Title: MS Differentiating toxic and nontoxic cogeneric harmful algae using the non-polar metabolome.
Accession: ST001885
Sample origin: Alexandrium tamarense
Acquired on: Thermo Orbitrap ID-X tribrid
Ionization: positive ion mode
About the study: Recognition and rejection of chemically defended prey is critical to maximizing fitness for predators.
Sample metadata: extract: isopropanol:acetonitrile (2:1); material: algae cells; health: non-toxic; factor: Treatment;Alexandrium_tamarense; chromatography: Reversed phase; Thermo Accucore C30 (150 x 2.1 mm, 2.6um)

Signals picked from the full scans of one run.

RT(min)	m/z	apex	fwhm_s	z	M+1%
2.72	259.190	6.1e5	8	-	-
2.72	712.572	5.8e5	3	-	-
2.72	698.557	5.7e5	3	-	-
2.72	654.494	4.1e5	7	-	-
2.73	413.266	3.1e6	3	1	24
2.73	393.298	1.8e6	3	1	23
2.73	633.434	1.7e6	4	1	41
2.73	388.342	1.2e6	4	1	23
2.73	478.389	1.0e6	3	-	-
2.73	810.573	1.0e6	7	1	46
2.73	480.426	9.4e5	3	1	45
2.73	434.384	7.6e5	3	-	-
2.73	984.677	7.4e5	8	-	-
2.73	279.159	5.5e5	7	-	-
2.73	492.405	5.1e5	3	1	37
2.74	708.416	2.9e6	3	1	36
2.74	666.369	2.3e6	3	1	39
2.74	625.425	2.1e6	6	1	50
2.74	741.640	1.1e6	3	-	-
2.74	1276.705	8.8e5	3	1	63
2.74	724.536	6.8e5	3	1	50
2.74	1000.648	6.3e5	3	-	-
2.74	782.485	4.9e5	4	-	-
2.74	665.418	4.9e5	2	-	-
2.74	661.466	4.4e5	3	-	-
2.75	643.293	3.9e6	2	1	45
2.75	621.311	3.7e6	3	1	33
2.75	722.431	2.6e6	3	1	38
2.75	396.347	2.1e6	3	1	27
2.75	739.606	1.7e6	2	-	-
2.75	746.596	1.7e6	2	-	-
2.75	777.456	1.4e6	2	1	45
2.75	359.316	1.0e6	3	-	-
2.75	376.342	7.4e5	3	-	-
2.75	764.568	7.1e5	3	1	57
2.75	341.305	6.9e5	3	-	-
2.75	418.329	6.2e5	3	-	-
2.75	647.449	6.0e5	2	-	-
2.75	660.462	5.2e5	3	-	-
2.75	842.541	4.5e5	8	1	64
2.76	1715.034	8.5e5	2	-	-
2.76	1717.044	7.0e5	4	1	71
2.76	732.541	5.3e5	6	-	-
2.76	1538.966	4.5e5	2	1	135
2.76	694.465	4.3e5	3	-	-
2.77	760.500	1.7e6	4	1	70
2.77	904.524	1.3e6	4	1	74
2.77	791.544	9.8e5	3	-	-
2.77	1151.797	8.3e5	3	-	-
2.77	749.463	6.7e5	4	-	-
2.77	805.429	6.6e5	5	1	60
2.77	680.531	5.8e5	4	-	-
2.77	768.542	5.1e5	4	-	-
2.77	733.545	4.5e5	4	-	-
2.77	587.410	6.2e5	3	-	-
2.77	848.620	5.2e5	6	-	-
2.77	790.784	5.1e5	3	-	-
2.77	778.290	5.1e5	4	-	-
2.77	622.447	4.7e5	3	-	-
2.77	749.456	4.4e5	5	-	-
2.77	710.499	4.3e5	4	-	-
2.77	257.190	4.2e5	3	-	-
2.78	854.578	2.6e6	4	1	56
2.78	868.594	2.2e6	4	1	61
2.78	173.449	1.5e6	3	-	-
2.78	886.536	6.3e5	4	-	-
2.78	804.493	4.7e5	6	-	-
2.79	767.474	2.6e6	4	1	57
2.79	1741.050	2.2e6	3	1	121
2.79	811.511	1.9e6	4	1	38
2.79	750.463	4.5e5	3	-	-
2.79	798.588	4.2e5	8	-	-
2.80	642.494	6.2e5	6	-	-
2.80	754.477	5.6e5	4	-	-
2.80	979.539	4.8e5	6	-	-
2.80	844.558	4.7e5	12	-	-
2.80	810.515	4.7e5	6	-	-
2.80	798.515	4.2e5	4	-	-
2.80	954.667	4.1e5	9	-	-
2.80	692.488	4.1e5	6	-	-
2.81	794.556	3.9e6	4	1	61
2.81	810.496	1.5e6	5	1	41
2.81	886.583	1.5e6	6	1	49
2.81	852.620	6.8e5	3	-	-
2.81	787.554	6.6e5	4	-	-
2.81	704.510	5.7e5	3	-	-
2.81	889.536	5.2e5	2	-	-
2.81	392.374	4.6e5	3	-	-
2.81	919.590	4.4e5	4	-	-
2.82	950.584	3.5e6	4	1	53
2.82	416.373	1.9e6	3	1	31
2.82	819.608	1.2e6	7	-	-
2.82	850.583	1.2e6	3	1	48
2.82	956.683	6.9e5	4	-	-
2.82	636.505	6.7e5	2	-	-
2.82	367.336	5.4e5	2	-	-
2.82	986.584	5.1e5	3	-	-
2.82	508.556	4.8e5	3	-	-
2.82	1005.686	4.2e5	3	-	-
2.82	972.714	4.2e5	2	-	-
2.83	934.641	1.9e6	3	1	63
2.83	946.640	1.9e6	3	1	49
2.83	700.536	1.7e6	4	1	47
2.83	360.326	1.4e6	3	1	37
2.83	436.342	1.3e6	3	-	-
2.83	1006.698	1.3e6	6	1	60
2.83	955.542	8.7e5	2	-	-
2.83	864.575	5.4e5	10	-	-
2.83	458.420	5.3e5	6	-	-
2.83	728.567	4.9e5	4	-	-
2.84	874.640	2.1e6	4	1	58
2.84	1744.068	1.1e6	3	-	-
2.84	802.547	5.7e5	2	-	-
2.84	734.557	5.6e5	3	-	-
2.85	940.651	1.1e6	4	1	55
2.85	770.557	1.1e6	5	1	66
2.85	984.577	9.7e5	7	-	-
2.85	1542.995	9.5e5	4	1	76
2.85	904.724	8.3e5	3	1	69
2.85	706.526	6.7e5	4	1	53
2.85	596.223	5.9e5	3	-	-
2.85	784.573	5.1e5	8	-	-
2.85	898.641	5.1e5	3	-	-
2.85	1020.714	4.8e5	4	1	91
2.86	769.489	2.2e6	2	-	-
2.87	750.552	3.5e6	4	1	45
2.87	815.533	7.5e5	5	-	-
2.87	751.471	3.9e5	2	-	-
2.88	1935.165	3.7e6	4	1	109
2.88	856.594	2.6e6	4	1	53
2.88	870.609	1.7e6	6	-	-
2.88	589.425	6.9e5	5	-	-
2.88	792.824	5.5e5	4	-	-
2.88	1046.678	5.4e5	6	-	-
2.88	822.528	5.1e5	6	-	-
2.88	780.281	5.0e5	4	-	-
2.88	985.581	5.0e5	5	-	-
2.88	1583.028	4.2e5	5	1	122
2.88	1850.698	4.1e5	3	-	-
2.88	1004.631	1.5e6	6	1	58
2.88	770.493	1.4e6	4	-	-
2.88	635.467	5.6e5	5	1	59
2.88	827.542	5.5e5	5	-	-
2.88	624.462	4.7e5	4	-	-
2.88	866.672	4.6e5	6	1	44
2.88	871.589	4.6e5	5	-	-
2.89	744.541	2.9e6	4	1	54
2.89	688.536	2.8e6	4	1	51
2.89	751.478	9.4e5	4	1	35
2.89	766.583	8.5e5	3	-	-
2.89	800.531	5.3e5	7	-	-
2.89	930.540	4.8e5	3	-	-
2.89	798.515	4.1e5	3	-	-
2.90	905.574	4.0e6	4	1	67
2.90	988.599	3.4e6	3	1	52
2.90	340.357	2.0e6	6	1	28
2.90	983.574	1.4e6	7	-	-
2.90	1750.036	7.7e5	3	1	126
2.90	807.445	7.2e5	6	1	72
2.91	981.555	4.0e6	5	1	49
2.91	850.560	3.0e6	5	1	64
2.91	437.483	2.3e6	4	1	37
2.91	812.512	1.6e6	4	1	37
2.91	975.667	1.6e6	3	1	59
2.91	788.567	1.4e6	3	1	52
2.91	726.552	9.6e5	3	-	-
2.91	173.449	8.5e5	4	-	-
2.91	696.520	7.2e5	3	-	-
2.91	754.604	6.5e5	2	-	-
2.91	841.578	6.1e5	6	1	61
2.91	776.233	5.7e5	3	1	49
2.91	902.614	5.6e5	6	1	70
2.91	858.597	5.2e5	6	-	-
2.91	849.628	4.7e5	10	-	-
2.91	840.641	4.2e5	3	-	-
2.92	830.578	1.7e6	3	1	48
2.92	1000.599	1.1e6	3	1	51
2.92	908.625	8.0e5	3	1	62
2.92	681.368	6.0e5	2	-	-
2.92	810.515	5.3e5	3	-	-
2.92	612.483	4.2e5	3	-	-
2.93	772.573	2.5e6	4	1	55
2.93	405.213	2.2e6	9	-	-
2.93	780.493	1.4e6	3	1	50
2.93	806.509	7.7e5	3	1	47
2.93	712.515	6.5e5	8	-	-
2.93	728.588	4.7e5	3	-	-
2.94	958.698	1.4e6	6	1	62
2.94	842.554	6.6e5	3	1	57
2.95	875.636	1.4e6	3	1	71
2.95	759.661	1.2e6	6	1	52
2.95	436.342	9.9e5	6	1	29
2.95	825.584	8.1e5	4	1	50
2.95	416.373	6.2e5	5	1	33
2.96	796.615	1.3e6	3	1	43
2.96	506.442	1.2e6	3	-	-
2.96	414.442	1.1e6	3	-	-
2.96	832.572	1.1e6	6	1	62
2.96	442.473	6.7e5	4	-	-
2.97	760.573	3.3e6	3	1	42
